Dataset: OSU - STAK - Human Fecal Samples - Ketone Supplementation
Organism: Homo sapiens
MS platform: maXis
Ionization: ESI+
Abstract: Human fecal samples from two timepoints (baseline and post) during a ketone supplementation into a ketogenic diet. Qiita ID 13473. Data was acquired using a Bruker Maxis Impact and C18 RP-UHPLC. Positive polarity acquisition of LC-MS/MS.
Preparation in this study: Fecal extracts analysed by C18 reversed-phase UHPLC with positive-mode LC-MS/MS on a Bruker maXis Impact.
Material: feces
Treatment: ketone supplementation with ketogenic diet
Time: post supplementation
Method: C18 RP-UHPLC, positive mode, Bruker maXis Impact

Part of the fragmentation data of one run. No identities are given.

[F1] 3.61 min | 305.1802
[192.095,4]
[181.102,14]
[180.099,100]
[162.089,6]
[138.088,17]
[126.092,6]
[124.074,4]
[121.086,7]
[120.078,5]
[84.081,4]

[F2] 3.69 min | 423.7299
[393.199,4]
[391.188,4]
[347.162,3]
[181.099,5]
[180.098,100]
[133.084,8]
[126.089,4]
[111.043,5]
[99.043,5]
[89.060,9]

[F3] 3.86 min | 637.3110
[637.311,43]
[513.232,5]
[512.228,15]
[470.251,7]
[469.247,21]
[468.240,2]
[346.172,3]
[345.168,21]
[344.165,100]
[343.158,39]

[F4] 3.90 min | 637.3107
[637.311,44]
[634.832,23]
[634.329,70]
[633.828,89]
[469.248,19]
[345.169,23]
[344.165,100]
[343.158,41]
[133.083,31]
[89.060,24]

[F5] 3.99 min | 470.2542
[470.255,55]
[346.175,22]
[345.173,100]
[344.166,7]
[285.153,5]
[180.098,8]
[166.083,9]
[133.083,6]
[126.089,8]
[89.059,6]

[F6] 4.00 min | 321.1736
[261.152,8]
[196.092,23]
[178.082,44]
[168.098,74]
[150.088,100]
[137.076,9]
[136.072,76]
[126.088,37]
[108.079,88]
[83.086,16]

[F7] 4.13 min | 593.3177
[593.318,45]
[591.302,2]
[471.255,6]
[470.251,31]
[469.243,22]
[468.237,22]
[346.171,4]
[345.167,30]
[344.163,100]
[343.156,55]

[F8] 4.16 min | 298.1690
[286.155,22]
[285.150,100]
[272.142,34]
[213.131,32]
[212.123,23]
[211.117,23]
[166.081,74]
[152.066,27]
[126.089,50]
[83.085,45]

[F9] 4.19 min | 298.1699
[285.152,100]
[272.144,41]
[225.134,28]
[213.132,33]
[212.123,32]
[211.116,34]
[180.096,29]
[166.082,75]
[126.088,51]
[83.085,59]

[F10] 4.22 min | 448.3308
[432.327,5]
[431.324,31]
[430.320,100]
[273.214,3]
[161.128,2]
[128.067,14]

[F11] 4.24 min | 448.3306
[432.326,5]
[431.324,32]
[430.321,100]
[273.213,3]
[255.204,2]
[161.128,3]
[128.067,18]

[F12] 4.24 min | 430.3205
[430.321,100]
[273.212,3]
[255.203,2]
[180.096,5]
[168.097,2]
[161.129,7]
[156.100,2]
[140.102,2]
[128.068,24]
[100.075,3]

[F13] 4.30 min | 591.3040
[591.304,16]
[470.253,38]
[467.230,4]
[466.221,5]
[423.241,7]
[345.172,21]
[344.164,8]
[343.157,4]
[300.172,25]
[299.167,100]

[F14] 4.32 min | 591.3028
[591.303,16]
[471.256,7]
[470.253,97]
[468.236,7]
[466.222,9]
[345.172,57]
[344.164,26]
[343.156,12]
[300.171,24]
[299.167,100]

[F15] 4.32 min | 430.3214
[430.320,100]
[273.216,4]
[255.202,5]
[180.096,13]
[168.096,9]
[166.081,5]
[161.127,4]
[147.114,5]
[128.067,14]
[100.074,6]

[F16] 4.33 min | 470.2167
[468.299,4]
[347.137,5]
[346.137,27]
[345.135,100]
[317.143,4]
[209.074,3]
[181.097,3]
[180.097,17]
[168.096,3]
[142.022,3]

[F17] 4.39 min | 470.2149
[412.211,33]
[348.152,13]
[347.150,100]
[345.135,41]
[330.126,23]
[329.142,17]
[302.130,11]
[287.130,71]
[180.096,19]
[126.088,11]

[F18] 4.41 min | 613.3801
[308.196,17]
[307.193,91]
[289.183,5]
[247.173,23]
[183.115,11]
[182.112,100]
[181.101,4]
[180.097,15]
[164.103,7]
[122.093,4]

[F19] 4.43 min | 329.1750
[329.174,100]
[253.096,7]
[184.122,5]
[149.056,54]
[148.071,16]
[124.080,5]
[123.076,7]
[109.060,7]

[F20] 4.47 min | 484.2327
[360.153,22]
[359.151,100]
[332.160,6]
[331.155,38]
[299.131,9]
[271.136,10]
[194.074,7]
[180.097,23]
[166.082,11]
[152.068,12]

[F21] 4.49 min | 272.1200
[272.122,100]
[258.102,9]
[257.096,72]
[254.111,9]
[226.118,20]
[213.108,28]
[212.101,75]
[199.093,46]
[198.084,35]
[197.077,9]

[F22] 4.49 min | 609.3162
[485.270,4]
[484.268,11]
[482.215,8]
[359.187,6]
[304.165,9]
[303.161,50]
[182.075,8]
[181.100,11]
[180.096,100]
[124.072,7]

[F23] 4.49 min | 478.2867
[478.285,34]
[399.337,8]
[398.331,29]
[382.332,9]
[381.324,26]
[380.321,100]
[184.066,4]
[181.099,4]
[180.096,34]
[168.097,6]

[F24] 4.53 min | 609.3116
[486.248,4]
[484.264,4]
[484.232,4]
[305.176,4]
[304.166,6]
[303.162,37]
[182.075,7]
[181.100,10]
[180.097,100]
[136.108,3]

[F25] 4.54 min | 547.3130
[547.315,10]
[426.263,13]
[425.251,3]
[424.248,16]
[423.239,7]
[422.233,6]
[301.181,14]
[300.171,25]
[299.167,100]
[180.097,4]

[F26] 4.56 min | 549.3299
[549.329,53]
[427.266,6]
[426.263,22]
[425.255,30]
[424.248,33]
[302.184,6]
[301.180,37]
[300.174,100]
[299.167,59]

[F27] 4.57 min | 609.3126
[571.311,8]
[484.232,11]
[304.165,9]
[303.162,44]
[287.130,4]
[182.076,8]
[181.100,11]
[180.097,100]
[164.066,4]
[124.073,5]

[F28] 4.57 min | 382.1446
[382.143,3]
[251.108,8]
[250.104,72]
[195.082,4]
[195.048,2]
[194.044,26]
[184.042,2]
[183.046,7]
[182.044,100]
[134.043,3]

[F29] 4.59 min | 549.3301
[549.330,31]
[426.260,7]
[425.256,22]
[424.249,13]
[302.181,2]
[301.178,20]
[300.175,100]
[299.167,52]

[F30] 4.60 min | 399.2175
[293.178,10]
[275.168,9]
[274.136,16]
[272.120,5]
[169.100,10]
[168.097,100]
[150.087,19]
[126.089,5]
[108.079,19]
[107.047,34]

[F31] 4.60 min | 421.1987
[421.200,100]
[345.170,8]
[295.135,9]
[181.089,10]
[180.095,17]
[168.097,13]
[163.106,9]
[148.069,7]
[126.089,10]
[124.036,12]

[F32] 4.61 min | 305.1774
[182.111,23]
[181.101,9]
[180.097,100]
[164.104,8]
[164.066,7]
[162.089,8]
[138.089,12]
[126.088,11]
[122.093,20]
[83.085,8]

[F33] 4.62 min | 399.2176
[293.178,11]
[274.135,15]
[272.120,16]
[233.158,5]
[169.101,11]
[168.097,100]
[150.087,18]
[126.088,6]
[108.078,20]
[107.047,42]

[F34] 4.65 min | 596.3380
[596.338,30]
[593.311,12]
[471.256,27]
[470.253,100]
[468.228,32]
[467.225,19]
[346.173,12]
[345.172,49]
[344.163,15]
[180.096,9]

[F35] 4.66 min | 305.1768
[247.173,10]
[182.112,33]
[181.103,18]
[180.097,100]
[162.087,16]
[138.087,11]
[122.095,31]
[121.091,8]
[119.082,8]
[83.084,10]

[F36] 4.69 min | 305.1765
[182.111,31]
[181.099,6]
[180.096,100]
[168.095,4]
[162.087,5]
[138.089,7]
[122.092,15]
[121.090,5]
[120.078,10]
[105.065,6]

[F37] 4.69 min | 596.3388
[596.337,23]
[593.316,5]
[471.256,25]
[470.253,100]
[468.229,8]
[346.175,10]
[345.172,49]
[344.164,14]
[343.158,5]
[180.097,6]

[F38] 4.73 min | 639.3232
[471.256,4]
[470.252,11]
[348.154,10]
[347.151,46]
[345.171,3]
[305.178,5]
[181.100,12]
[180.097,100]
[168.061,6]

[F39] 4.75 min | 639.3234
[471.252,3]
[470.255,12]
[348.154,12]
[347.151,46]
[345.172,3]
[305.178,5]
[181.100,11]
[180.097,100]
[168.061,6]
[166.081,3]

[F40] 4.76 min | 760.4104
[760.410,43]
[635.327,4]
[472.243,7]
[469.241,11]
[468.239,36]
[456.240,4]
[345.163,5]
[344.160,25]
[343.156,100]
[180.096,8]

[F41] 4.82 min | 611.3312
[294.182,17]
[293.178,87]
[276.172,10]
[275.167,48]
[233.158,6]
[180.097,46]
[169.101,12]
[168.097,100]
[166.082,7]
[150.087,41]

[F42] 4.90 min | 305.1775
[303.164,15]
[244.145,14]
[243.143,65]
[230.131,10]
[215.112,16]
[180.097,100]
[124.075,9]
[122.094,11]
[121.087,10]
[120.077,10]

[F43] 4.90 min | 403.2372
[401.351,53]
[400.347,100]
[389.217,6]
[388.214,18]
[343.193,16]
[181.102,7]
[180.097,78]
[168.098,30]
[148.108,17]
[108.078,10]

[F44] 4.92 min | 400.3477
[400.347,100]
[398.332,28]
[388.213,2]
[343.193,3]
[180.097,5]
[169.101,1]
[168.097,3]
[148.108,1]
[139.106,1]
[98.093,1]

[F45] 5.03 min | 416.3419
[416.342,100]
[399.331,5]
[398.333,16]
[274.217,4]
[273.213,23]
[255.203,14]
[161.128,21]
[159.113,3]
[147.114,5]
[114.090,4]

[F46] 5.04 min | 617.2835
[558.001,46]
[539.991,82]
[477.982,43]
[430.201,40]
[311.131,45]
[299.133,30]
[289.146,25]
[271.137,27]
[181.101,24]
[180.097,100]

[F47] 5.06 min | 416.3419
[416.342,100]
[398.331,17]
[379.290,12]
[295.137,54]
[273.215,22]
[255.203,16]
[251.174,13]
[166.081,17]
[161.129,18]
[121.098,9]

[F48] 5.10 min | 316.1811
[316.182,37]
[202.091,9]
[180.100,8]
[149.056,100]
[131.045,6]
[123.042,11]
[105.033,33]
[98.057,9]
[95.085,6]
[95.047,5]

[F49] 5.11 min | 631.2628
[463.193,29]
[462.191,100]
[444.181,33]
[345.136,36]
[311.131,25]
[297.118,36]
[285.153,51]
[283.102,23]
[210.106,21]
[180.098,27]

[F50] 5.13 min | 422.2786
[385.299,17]
[295.137,13]
[293.177,13]
[213.160,6]
[180.097,29]
[168.098,48]
[131.065,12]
[130.062,100]
[124.036,17]
[107.082,6]

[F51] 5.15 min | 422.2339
[385.298,4]
[293.177,8]
[181.100,3]
[180.097,26]
[169.100,3]
[168.097,38]
[150.088,3]
[131.065,11]
[130.062,100]
[108.079,4]

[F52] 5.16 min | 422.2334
[385.298,3]
[293.178,6]
[181.101,4]
[180.097,20]
[169.100,3]
[168.097,31]
[150.088,3]
[131.065,11]
[130.062,100]
[108.080,4]

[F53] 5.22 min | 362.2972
[362.297,100]
[272.243,5]
[271.240,8]
[270.236,84]
[180.094,6]
[163.068,9]
[155.076,5]
[139.004,7]
[105.030,10]
[91.053,66]

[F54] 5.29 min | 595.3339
[595.335,31]
[471.256,17]
[470.254,53]
[347.152,9]
[345.171,25]
[344.161,11]
[303.163,17]
[301.148,19]
[181.101,12]
[180.097,100]

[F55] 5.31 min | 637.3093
[347.143,3]
[346.140,20]
[345.136,100]
[181.101,3]
[180.097,17]

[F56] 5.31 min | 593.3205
[470.254,17]
[468.237,6]
[347.152,6]
[345.172,10]
[344.163,7]
[343.157,6]
[303.163,26]
[299.168,11]
[181.100,8]
[180.097,100]

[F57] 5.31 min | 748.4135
[458.243,4]
[457.242,26]
[456.239,88]
[332.160,6]
[331.157,36]
[306.181,4]
[305.179,12]
[181.101,10]
[180.097,100]
[152.066,3]

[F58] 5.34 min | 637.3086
[347.141,3]
[346.139,20]
[345.136,100]
[181.100,2]
[180.097,14]

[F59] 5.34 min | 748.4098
[458.243,3]
[457.242,24]
[456.238,85]
[332.160,4]
[331.156,37]
[305.177,14]
[303.165,4]
[181.102,10]
[180.097,100]
[126.088,3]

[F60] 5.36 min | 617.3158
[617.318,49]
[539.989,13]
[327.159,14]
[325.144,50]
[315.160,45]
[314.147,23]
[313.144,100]
[203.081,11]
[202.079,70]
[180.097,10]

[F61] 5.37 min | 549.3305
[549.331,4]
[424.250,4]
[300.175,8]
[299.168,8]
[258.160,9]
[257.158,45]
[181.100,11]
[180.097,100]
[134.093,17]
[132.078,3]

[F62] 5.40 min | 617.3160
[328.164,4]
[327.159,33]
[325.145,8]
[316.163,14]
[315.159,100]
[313.144,14]
[203.081,5]
[202.078,55]
[180.097,18]
[148.069,11]

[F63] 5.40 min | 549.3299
[549.331,25]
[425.255,14]
[424.252,14]
[301.178,13]
[300.173,64]
[299.167,41]
[257.157,40]
[181.100,11]
[180.097,100]
[134.093,20]

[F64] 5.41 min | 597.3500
[306.181,3]
[305.178,15]
[303.162,3]
[181.100,21]
[180.097,100]
[126.088,5]

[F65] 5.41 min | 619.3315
[619.331,26]
[349.135,5]
[328.162,7]
[327.159,34]
[316.162,18]
[315.159,100]
[203.082,6]
[202.078,57]
[180.097,23]
[148.069,13]

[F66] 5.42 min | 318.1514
[242.062,25]
[225.055,7]
[224.053,34]
[207.046,8]
[206.042,46]
[181.099,10]
[180.097,100]
[138.087,9]
[137.057,9]
[136.106,6]

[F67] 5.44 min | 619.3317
[619.332,24]
[539.993,6]
[328.162,7]
[327.159,33]
[316.163,18]
[315.159,100]
[203.082,7]
[202.078,58]
[180.097,17]
[148.069,13]

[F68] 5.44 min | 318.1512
[242.064,31]
[224.054,25]
[206.043,39]
[181.100,15]
[180.097,100]
[149.057,8]
[138.088,6]
[137.056,24]
[126.087,7]
[120.078,10]

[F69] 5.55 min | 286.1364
[286.136,13]
[202.053,11]
[201.049,100]
[173.055,9]
[171.039,23]
[159.040,6]
[143.046,22]
[136.044,4]
[135.041,30]
[115.052,23]

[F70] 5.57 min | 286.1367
[286.138,10]
[202.052,12]
[201.049,100]
[173.055,9]
[171.039,23]
[159.040,7]
[151.096,6]
[143.046,26]
[135.041,34]
[115.052,26]

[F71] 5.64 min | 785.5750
[376.283,2]
[375.280,9]
[373.264,3]
[359.276,4]
[358.274,27]
[357.270,100]
[340.263,4]
[339.260,13]
[321.250,2]
[135.113,3]

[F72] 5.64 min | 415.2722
[415.273,20]
[358.272,33]
[357.271,100]
[339.259,18]
[175.143,18]
[161.129,31]
[147.113,37]
[135.113,41]
[133.098,16]
[109.099,16]

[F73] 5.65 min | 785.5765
[391.275,20]
[375.279,9]
[374.268,11]
[373.265,37]
[358.274,27]
[357.270,100]
[356.258,8]
[355.254,27]
[339.260,16]
[309.250,14]

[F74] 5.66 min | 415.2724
[415.268,11]
[413.257,100]
[358.273,10]
[357.271,34]
[339.260,7]
[247.160,7]
[161.128,9]
[149.129,7]
[147.113,15]
[135.114,10]

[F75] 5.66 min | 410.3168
[373.266,25]
[356.258,23]
[355.255,79]
[337.244,25]
[310.253,27]
[309.251,100]
[215.174,18]
[213.158,13]
[149.128,13]
[145.098,40]

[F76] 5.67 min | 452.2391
[414.259,17]
[413.257,100]
[373.266,10]
[356.257,4]
[355.254,18]
[337.243,4]
[310.252,6]
[309.249,19]
[145.098,4]
[107.084,3]

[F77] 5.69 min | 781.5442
[392.278,12]
[391.275,44]
[374.268,27]
[373.265,100]
[356.258,22]
[355.254,84]
[338.247,5]
[337.244,19]
[310.253,12]
[309.250,47]

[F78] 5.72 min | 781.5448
[392.278,11]
[391.275,51]
[374.268,26]
[373.265,100]
[371.249,20]
[356.257,23]
[355.254,79]
[337.245,17]
[310.253,10]
[309.250,45]

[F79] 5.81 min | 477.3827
[474.355,15]
[191.173,16]
[165.087,100]
[161.130,13]
[149.093,17]
[147.114,14]
[135.114,23]
[121.099,33]
[107.084,15]
[95.085,16]

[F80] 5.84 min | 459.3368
[459.338,21]
[201.123,50]
[192.141,21]
[191.138,100]
[189.123,30]
[173.128,22]
[149.130,24]
[147.113,31]
[135.114,30]
[121.098,25]

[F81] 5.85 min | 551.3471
[424.250,4]
[305.180,4]
[303.163,5]
[300.175,6]
[299.169,8]
[259.174,12]
[181.101,12]
[180.098,100]
[137.112,4]
[136.109,32]

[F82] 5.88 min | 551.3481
[424.250,4]
[305.178,4]
[303.163,4]
[300.176,8]
[299.171,6]
[259.176,10]
[181.101,13]
[180.098,100]
[137.113,4]
[136.109,31]

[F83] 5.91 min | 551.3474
[426.265,14]
[303.164,10]
[300.175,11]
[299.169,9]
[260.177,7]
[259.174,41]
[181.100,13]
[180.097,100]
[137.112,8]
[136.109,46]

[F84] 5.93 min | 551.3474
[426.266,15]
[303.164,6]
[301.184,7]
[300.175,6]
[260.178,9]
[259.174,46]
[181.101,13]
[180.097,100]
[136.109,55]
[124.074,7]

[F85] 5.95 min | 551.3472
[427.267,5]
[426.266,15]
[301.183,9]
[260.177,8]
[259.174,41]
[181.101,11]
[180.097,100]
[137.112,6]
[136.109,57]
[124.073,7]

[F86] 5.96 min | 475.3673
[306.244,27]
[305.241,100]
[287.232,9]
[217.155,8]
[199.144,8]
[179.139,11]
[177.123,9]
[161.129,10]
[135.114,11]
[109.099,8]

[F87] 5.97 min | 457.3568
[416.278,26]
[415.273,100]
[306.244,23]
[305.240,97]
[201.158,17]
[191.139,22]
[189.160,19]
[147.113,19]
[121.099,22]
[107.083,27]

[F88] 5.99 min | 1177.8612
[787.584,3]
[786.581,12]
[785.577,23]
[767.567,4]
[376.284,7]
[375.281,28]
[359.277,5]
[358.274,37]
[357.271,100]
[339.260,7]

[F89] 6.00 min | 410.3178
[358.273,22]
[357.270,100]
[261.178,9]
[247.164,11]
[215.175,14]
[163.145,9]
[161.129,10]
[149.128,10]
[147.113,9]
[135.114,9]

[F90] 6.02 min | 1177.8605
[786.581,8]
[785.577,15]
[767.567,3]
[393.291,2]
[376.284,5]
[375.281,21]
[359.277,4]
[358.274,29]
[357.271,100]
[339.260,6]

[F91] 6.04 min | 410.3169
[358.272,23]
[357.270,100]
[355.255,39]
[337.245,28]
[247.163,13]
[195.133,11]
[175.145,11]
[163.143,12]
[161.128,14]
[147.113,14]

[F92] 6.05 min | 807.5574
[434.286,3]
[433.283,10]
[417.278,4]
[416.275,27]
[415.272,100]
[414.261,15]
[413.257,46]
[358.275,4]
[357.271,7]

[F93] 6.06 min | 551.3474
[426.265,9]
[305.178,3]
[301.182,4]
[300.176,5]
[260.177,4]
[259.174,21]
[181.101,12]
[180.097,100]
[136.109,28]
[126.089,4]

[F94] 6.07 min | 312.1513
[228.070,6]
[227.064,43]
[199.071,24]
[197.055,27]
[170.065,11]
[169.061,100]
[149.055,13]
[141.067,59]
[131.047,20]
[112.074,7]

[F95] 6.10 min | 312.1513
[227.064,47]
[199.070,20]
[197.055,17]
[170.062,11]
[169.060,100]
[149.055,23]
[142.069,9]
[141.067,88]
[131.047,18]
[112.074,9]

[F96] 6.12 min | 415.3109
[398.306,33]
[397.301,100]
[357.270,19]
[227.175,17]
[213.158,21]
[161.128,16]
[159.113,21]
[147.113,20]
[145.098,24]
[119.083,18]

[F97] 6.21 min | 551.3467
[426.267,11]
[425.255,6]
[357.267,6]
[300.175,7]
[299.172,4]
[259.174,22]
[195.084,4]
[181.100,14]
[180.097,100]
[136.109,24]

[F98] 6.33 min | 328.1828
[167.125,4]
[161.056,25]
[152.102,5]
[149.056,3]
[132.049,13]
[131.046,100]
[123.076,2]
[107.084,2]
[103.053,27]
[95.085,4]

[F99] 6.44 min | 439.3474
[219.171,40]
[203.175,57]
[175.144,40]
[161.129,47]
[159.114,38]
[149.128,37]
[147.113,45]
[135.114,100]
[133.098,38]
[109.099,34]

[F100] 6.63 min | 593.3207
[303.154,2]
[302.151,19]
[301.148,100]
[299.132,6]
[181.101,4]
[180.097,36]
